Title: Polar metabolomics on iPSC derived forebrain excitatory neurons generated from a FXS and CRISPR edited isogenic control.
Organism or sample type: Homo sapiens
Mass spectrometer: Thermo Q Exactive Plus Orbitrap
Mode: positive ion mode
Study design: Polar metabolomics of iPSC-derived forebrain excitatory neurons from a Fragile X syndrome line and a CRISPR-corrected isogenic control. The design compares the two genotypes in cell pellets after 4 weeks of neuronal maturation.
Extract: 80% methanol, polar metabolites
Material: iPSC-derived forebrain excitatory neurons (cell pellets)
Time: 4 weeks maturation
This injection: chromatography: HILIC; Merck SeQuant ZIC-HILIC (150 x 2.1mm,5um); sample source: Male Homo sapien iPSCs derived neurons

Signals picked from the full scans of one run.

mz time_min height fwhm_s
98.072 0.07 1.7e6 111
97.076 0.07 1.1e6 15
124.087 0.07 5.4e5 19
73.077 0.24 1.4e6 16
73.077 0.56 1.7e6 20
97.076 0.56 1.2e6 96
112.087 0.56 1.2e6 109
95.061 0.56 7.4e5 63
107.061 0.56 6.4e5 45
124.087 0.56 5.8e5 26
127.087 0.56 4.8e5 44
73.077 0.73 1.6e6 9
73.077 0.92 1.7e6 33
107.061 0.92 5.5e5 15
127.087 0.95 4.8e5 22
72.081 0.95 4.8e5 61
130.159 1.00 1.1e7 38
74.097 1.00 4.0e6 12
131.163 1.00 1.0e6 38
130.123 1.17 6.6e5 90
83.061 1.19 5.7e5 20
95.061 1.29 6.8e5 9
95.061 1.41 7.1e5 23
110.072 1.46 8.3e5 90
73.077 1.58 1.6e6 31
88.076 1.60 2.5e6 33
124.087 1.63 5.7e5 66
237.196 1.68 9.6e5 38
168.069 1.72 2.7e6 17
83.061 1.75 5.3e5 16
95.061 1.77 6.2e5 10
504.324 1.85 2.1e6 9
840.574 1.85 1.9e6 7
627.535 1.85 1.7e6 7
812.543 1.85 1.5e6 7
838.559 1.85 1.0e6 9
904.590 1.85 8.2e5 7
532.355 1.85 7.8e5 10
814.558 1.85 6.9e5 7
788.544 1.85 5.1e5 7
